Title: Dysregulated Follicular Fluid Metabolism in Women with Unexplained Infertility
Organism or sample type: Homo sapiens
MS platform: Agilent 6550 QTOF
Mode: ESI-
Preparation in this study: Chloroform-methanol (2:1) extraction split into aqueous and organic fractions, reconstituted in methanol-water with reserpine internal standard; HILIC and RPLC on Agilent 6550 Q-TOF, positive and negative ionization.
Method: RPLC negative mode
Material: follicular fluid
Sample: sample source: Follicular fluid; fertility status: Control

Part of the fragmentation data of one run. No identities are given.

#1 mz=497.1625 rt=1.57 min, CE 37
239.0804 3
238.0849 10
237.0851 100
178.8927 3
176.8959 3

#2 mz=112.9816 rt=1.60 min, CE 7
112.9827 100
100.6374 6

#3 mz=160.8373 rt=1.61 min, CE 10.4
160.8371 100
147.0136 40

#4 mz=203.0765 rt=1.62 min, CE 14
186.0526 21
185.0533 26
179.1112 7
170.8775 7
170.8476 8
168.9290 16
167.8623 17
166.8243 50
160.8367 20
158.9477 11
157.0016 9
151.8901 18
147.0615 19
145.0564 8
142.0626 22
142.0470 15
140.9415 23
129.0517 23
129.0352 19
128.9988 14
127.0486 27
125.8703 47
125.0203 24
123.0406 6
118.0161 23
117.0416 23
116.9602 30
116.0467 100

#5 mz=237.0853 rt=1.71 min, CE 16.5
237.0851 100
235.0151 1
218.8977 1
216.9855 1
210.1469 1
208.0722 3
207.0751 3
193.0589 2
176.9908 1
162.8372 1
156.9532 2
150.8924 1
106.9764 4

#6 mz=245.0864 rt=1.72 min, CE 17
245.0900 13
205.0845 17
204.9848 3
204.0743 22
203.0773 100
203.0571 80
203.0014 19
183.0706 13
181.0735 29
168.0615 19
166.0898 19
165.0833 52
164.0809 4
161.9299 12
156.9044 8
154.9651 5
143.0078 10
142.0638 58
142.0392 8
130.0617 11
117.0494 25
116.0701 2
116.0351 96

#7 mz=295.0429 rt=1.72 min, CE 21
239.0803 5
238.0882 15
237.0845 100

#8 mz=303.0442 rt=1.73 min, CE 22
288.0536 5
284.9373 8
257.0530 8
246.0866 14
245.0857 84
237.0853 12
237.0703 10
221.8390 7
216.9869 7
204.0740 12
203.0746 100
201.0974 13
198.9918 6
185.1121 9
170.9406 6
170.8794 6
166.0817 7
160.8472 7
160.0913 6
159.0886 12
148.0144 10
142.0535 10
130.8874 10
130.0624 20
130.0450 9
129.0538 10
116.0312 73
116.0079 19

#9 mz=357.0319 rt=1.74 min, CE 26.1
323.0428 5
303.0416 4
302.9792 8
301.0023 9
300.8210 4
283.9786 4
278.8792 8
270.9583 5
245.0871 7
240.8747 6
239.0829 11
238.0784 12
237.0839 100
231.9770 5
216.8776 6
203.0550 4
188.8489 6
182.9766 7
176.8952 7
170.8823 4
164.9697 4
154.9131 7
146.8641 10
143.0132 6
131.0274 5
112.9087 8
108.1396 10
106.9636 4

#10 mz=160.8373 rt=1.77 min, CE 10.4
160.8375 100
133.9747 10
132.0332 26
118.0470 5
118.0238 65
116.9240 37
103.0338 17

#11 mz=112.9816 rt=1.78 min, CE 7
112.9828 100

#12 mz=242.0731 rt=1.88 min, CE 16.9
242.0746 38
204.0769 6
203.0765 100
203.0357 11
201.0851 4
187.1146 4
180.9827 6
178.9835 13
171.9792 5
171.0004 11
170.0442 8
169.0373 12
168.0366 81
165.0877 33
164.0750 5
163.0261 5
159.0885 8
156.0599 4
152.9916 40
148.0474 7
144.0583 6
142.0566 6
130.0592 8
129.0541 4
128.9785 4
116.0472 58
115.0240 12
109.0669 5

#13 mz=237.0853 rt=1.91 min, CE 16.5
237.0842 100
220.8901 1
218.8566 1
216.9034 1
207.0743 1
205.0346 2
193.9650 1
193.0592 4
193.0378 7
180.9147 3
164.0299 2
159.0407 4
140.9708 2
135.9962 3
106.9768 10
105.9632 1

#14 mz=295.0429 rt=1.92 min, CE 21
295.0394 3
239.0854 8
239.0565 2
238.0877 13
237.0838 100
214.9201 2
170.8806 3
106.9768 3

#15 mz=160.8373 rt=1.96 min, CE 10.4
160.8360 100
120.9311 21
118.0274 8

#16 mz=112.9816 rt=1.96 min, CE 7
112.9825 100

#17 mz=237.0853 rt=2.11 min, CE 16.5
237.0854 100
235.0685 2
222.0827 2
210.9905 2
207.0773 2
201.8358 1
195.0532 4
193.0597 2
180.8996 1
178.8876 1
159.0316 3
149.0163 3
130.9877 2
108.9699 2
106.9736 6
102.0511 4

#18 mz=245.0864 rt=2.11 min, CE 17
228.9850 11
214.9184 15
210.0685 10
210.0246 10
203.1006 11
203.0779 92
201.0650 10
190.9219 10
189.9559 33
184.0756 19
178.8783 18
176.9760 24
172.9211 18
166.9412 9
166.0897 14
165.0857 100
162.0280 12
154.9089 25
143.0493 23
142.0612 42
133.0603 18
130.0635 32
130.0442 19
117.0490 38
117.0317 13
116.0401 93
115.9930 10
109.0047 12

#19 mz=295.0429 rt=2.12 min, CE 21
239.0837 5
239.0539 3
238.0882 14
238.0570 3
237.0841 100
106.9771 2

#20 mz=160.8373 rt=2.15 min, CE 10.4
160.8384 100
147.0246 21
144.8918 6
125.8621 9
120.9082 42
120.0187 22
118.8940 13
118.0241 18
116.8950 20

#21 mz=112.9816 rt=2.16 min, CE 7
112.9820 100
100.0967 3

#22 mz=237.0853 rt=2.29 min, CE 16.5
237.0829 100
235.0688 1
220.8548 4
216.9855 3
200.8977 2
195.1257 3
194.0572 1
179.0320 1
170.8665 1
156.9480 3
151.0286 1
136.9705 1
130.9849 2
108.9845 1
106.9755 6

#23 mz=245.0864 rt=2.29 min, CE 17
245.0885 16
230.9786 9
230.8738 16
204.0803 9
203.0742 81
202.1035 14
201.0754 14
200.9219 10
196.9950 12
186.9923 9
184.0917 11
172.9070 16
168.0496 9
167.0902 16
166.9480 10
166.8535 10
166.0738 14
165.0879 50
164.9252 14
164.0794 11
160.0599 20
159.0792 9
144.0640 11
128.8881 11
117.0492 31
116.0718 14
116.0412 100
108.0161 17

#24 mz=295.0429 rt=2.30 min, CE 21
295.0399 3
239.0822 5
238.0863 8
238.0646 4
237.0841 100
214.9034 2
170.8792 2
107.9625 2
106.9755 4

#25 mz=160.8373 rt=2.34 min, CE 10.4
160.8357 100
119.0162 9

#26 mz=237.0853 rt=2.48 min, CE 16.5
237.0857 100
235.0709 3
220.8494 1
218.9802 1
216.9599 3
212.0627 2
208.9794 4
208.0923 1
207.0639 3
200.8970 3
193.0640 3
192.9901 3
176.8906 3
161.0580 2
159.0409 2
159.0225 3
156.9960 4
154.9207 4
151.0168 1
150.9093 2
106.9773 14

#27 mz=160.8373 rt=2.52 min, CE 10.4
160.8372 100
120.9385 9
119.0238 18
118.0271 32
113.0148 22

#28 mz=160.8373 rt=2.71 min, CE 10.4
160.8353 100
145.8899 7
143.8652 7
120.9735 19
118.0289 28
118.0084 18

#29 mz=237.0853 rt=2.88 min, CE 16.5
237.0842 100
235.0311 2
221.0818 5
220.8546 2
217.9915 1
207.0687 4
202.7765 2
200.9567 2
200.9044 3
193.0454 1
192.8851 2
175.9194 2
174.8818 3
174.8507 3
173.9794 1
172.9199 6
170.8765 4
162.9987 1
159.0225 3
112.9605 3
110.9935 6
106.9751 4
102.9526 3

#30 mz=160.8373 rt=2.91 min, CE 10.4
160.8366 100
145.8841 11
117.9175 23
116.9220 6

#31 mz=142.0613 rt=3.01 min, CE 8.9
142.0619 100
140.0336 7
116.0471 30
114.0349 3

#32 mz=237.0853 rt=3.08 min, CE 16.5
237.0835 100
235.0715 1
221.8392 3
216.9843 5
206.0531 1
203.8102 1
201.8305 6
201.8114 1
193.0483 2
190.8473 1
185.9705 4
184.8747 4
182.9326 2
165.0905 1
159.0401 1
158.8985 1
154.9868 3
152.0359 2
149.0921 1
146.8558 2
138.9397 4
136.9196 1
130.9880 2
106.9792 5
106.9669 3

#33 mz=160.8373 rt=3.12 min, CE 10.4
160.8376 100
127.8708 1
125.8600 10
119.0125 4
118.9175 13
118.0060 16
100.0097 10

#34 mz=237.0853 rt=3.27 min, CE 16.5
237.0829 100
222.8366 5
221.9893 1
220.9806 1
220.8546 1
207.0774 3
206.0730 2
203.8199 4
180.8817 1
180.8582 5
178.8823 5
174.8726 4
168.8344 1
166.8492 4
159.0200 3
144.8634 1
138.9274 6
136.0043 5
123.0392 4
106.9730 6
104.9905 1

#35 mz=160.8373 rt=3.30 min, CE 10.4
160.8368 100
143.8486 16
118.0208 28
100.9241 15

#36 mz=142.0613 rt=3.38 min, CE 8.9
142.0630 100
116.0276 6
115.0312 6
112.8848 5
100.0867 1
100.0739 6

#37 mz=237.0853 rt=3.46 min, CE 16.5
237.0857 100
235.0648 2
222.8253 2
219.8329 1
218.9235 4
218.8617 3
216.9958 2
207.0781 3
204.9249 3
203.8199 1
202.8122 5
198.8790 4
192.8754 2
185.9700 5
183.8675 1
180.9757 5
174.9141 2
174.8772 3
173.9196 1
163.0290 3
162.8745 4
158.9224 3
156.9302 2
142.9910 3
130.9854 2
120.9621 4
116.9150 3
106.9774 6

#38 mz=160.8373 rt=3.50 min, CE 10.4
160.8341 100
143.8625 27
118.9821 6
118.8909 6

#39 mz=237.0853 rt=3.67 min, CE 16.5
237.0841 100
218.9039 2
216.9819 2
207.0789 2
201.9600 2
201.8264 3
201.8097 3
200.9099 6
196.1016 3
195.0455 2
194.9020 3
194.8779 2
193.0592 9
192.8770 6
190.9814 5
181.9478 3
174.9187 2
174.8703 2
170.9722 4
166.9704 4
159.0436 4
158.9215 3
156.9873 4
147.8702 2
135.9962 2
134.9998 6
129.0937 2
106.9760 5

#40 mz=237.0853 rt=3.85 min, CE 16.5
237.0852 100
219.8568 1
219.8333 3
218.9772 3
216.9654 2
208.0521 1
207.0739 2
205.0546 3
203.8123 4
198.9814 3
194.9855 1
194.8486 2
193.0641 1
193.0398 7
190.8853 6
183.9384 1
180.8994 2
166.0897 3
159.8843 2
156.9291 3
154.9799 2
154.9046 6
151.1101 4
146.8611 4
138.9156 2
131.0475 2
106.9772 6
106.9554 6

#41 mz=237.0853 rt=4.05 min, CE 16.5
237.0859 100
220.8556 4
203.8100 2
201.8264 2
200.8926 7
200.8333 3
198.8631 2
196.8612 3
195.1013 3
195.0524 4
194.9758 5
194.8590 7
194.0571 2
190.9796 3
188.9927 4
182.9482 3
177.1039 4
177.0296 3
176.9647 2
170.9852 3
159.0366 3
159.0221 5
156.9262 4
151.1097 5
128.8713 3
124.0756 5
116.9228 5
106.9764 2

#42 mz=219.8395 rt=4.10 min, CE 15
219.8419 23
203.8262 100
203.7818 18
202.8303 13
202.8021 7
201.8301 96
201.7940 21
192.9850 10
186.8579 9
185.8583 33
184.8713 13
183.8593 17
177.8402 15
175.8456 8
168.8601 17
168.8313 9
166.8617 42
166.8271 14
162.8432 8
159.9377 13
154.9839 17
149.0587 9
147.8904 14
141.8605 16
141.8437 16
138.9573 9
138.9341 8
106.9012 11

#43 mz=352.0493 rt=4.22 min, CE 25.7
352.0518 7
326.0538 5
325.0133 4
324.9173 4
304.0180 4
303.0423 6
303.0169 5
289.0697 3
246.0507 3
245.0717 3
216.9987 3
216.0066 13
215.9900 6
215.9559 5
215.0030 100
213.9949 37
210.9929 3
195.0453 3
194.9966 14
193.9899 5
174.9900 7
173.9715 3
163.9797 3
163.0134 5
147.0167 4
146.9967 14
112.9835 4
107.9956 7

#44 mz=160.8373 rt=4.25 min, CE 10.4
160.8363 100
143.8649 15
142.9910 6
119.0011 18
118.0174 32
117.0059 17

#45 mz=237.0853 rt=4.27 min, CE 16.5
237.0849 100
220.8283 6
219.8390 13
219.8106 5
216.9759 15
208.9673 6
207.0618 4
201.8322 14
198.9801 4
195.0959 13
193.9399 4
192.8815 4
179.0185 4
179.0050 5
159.0404 8
152.1089 5
151.1043 5
147.8792 3
144.8499 3
140.9819 4
136.9767 5
133.0613 5
132.9006 5
130.8842 4
118.9861 3
108.9628 4
106.9762 7
106.9670 7

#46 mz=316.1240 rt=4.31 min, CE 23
316.1265 56
289.0952 16
288.0956 33
288.0712 23
288.0302 18
256.9760 13
256.9359 15
203.8149 15
202.9112 13
199.9793 18
197.9888 18
178.0826 48
178.0581 32
165.0101 14
152.9777 18
149.0804 12
148.8925 13
144.8644 29
144.8376 29
136.0282 19
134.0582 25
132.9664 18
130.9010 14
126.8488 19
118.9370 26
108.9740 20
107.9928 100
101.0570 13

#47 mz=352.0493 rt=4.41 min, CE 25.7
352.0494 5
335.0038 3
306.0396 2
304.0395 7
303.0421 9
303.0194 5
302.0208 2
273.0762 3
272.0768 2
266.9780 2
266.9519 4
252.9782 2
247.0039 2
216.9934 5
216.9764 2
216.0067 9
215.0035 100
213.9964 26
213.9697 8
195.0385 2
194.9961 6
174.9891 4
174.9614 3
163.0175 3
162.9885 2
146.9996 12
145.0512 2
122.0132 4

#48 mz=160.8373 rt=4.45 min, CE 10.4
160.8401 100
147.1175 4
144.8874 17
125.8669 17
119.0407 14
119.0033 21
118.9240 10
118.8964 12
117.0454 16
116.9324 8
116.9098 9
107.0491 23

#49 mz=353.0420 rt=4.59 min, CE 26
353.0374 100
304.0287 9
303.0426 11
289.0818 16
274.0857 10
273.0840 18
272.0764 19
248.9793 9
246.9941 9
244.9742 10
237.0836 17
216.9985 22
216.9717 35
216.0053 75
215.9700 20
215.0028 53
214.9566 9
213.9953 12
213.9600 10
196.0022 8
195.0378 33
190.9773 9
178.9809 9
175.9852 17
164.9855 15
148.9943 13
146.9996 28
121.0197 15

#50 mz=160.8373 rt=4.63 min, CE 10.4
160.8374 100
127.8507 11
125.8739 17
118.8947 31
118.0256 13

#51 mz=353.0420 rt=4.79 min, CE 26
353.0405 100
304.0441 12
290.0842 7
289.0825 14
274.8878 7
274.0852 6
273.0856 25
232.8531 17
218.9700 7
216.9944 12
216.0100 12
215.9920 12
215.0007 13
214.9653 9
214.0006 7
204.9848 6
204.9550 6
198.9921 6
195.0400 19
195.0240 6
195.0071 6
181.0597 6
178.9922 9
156.9814 10
152.9827 6
148.0015 6
132.1340 7
104.9991 7
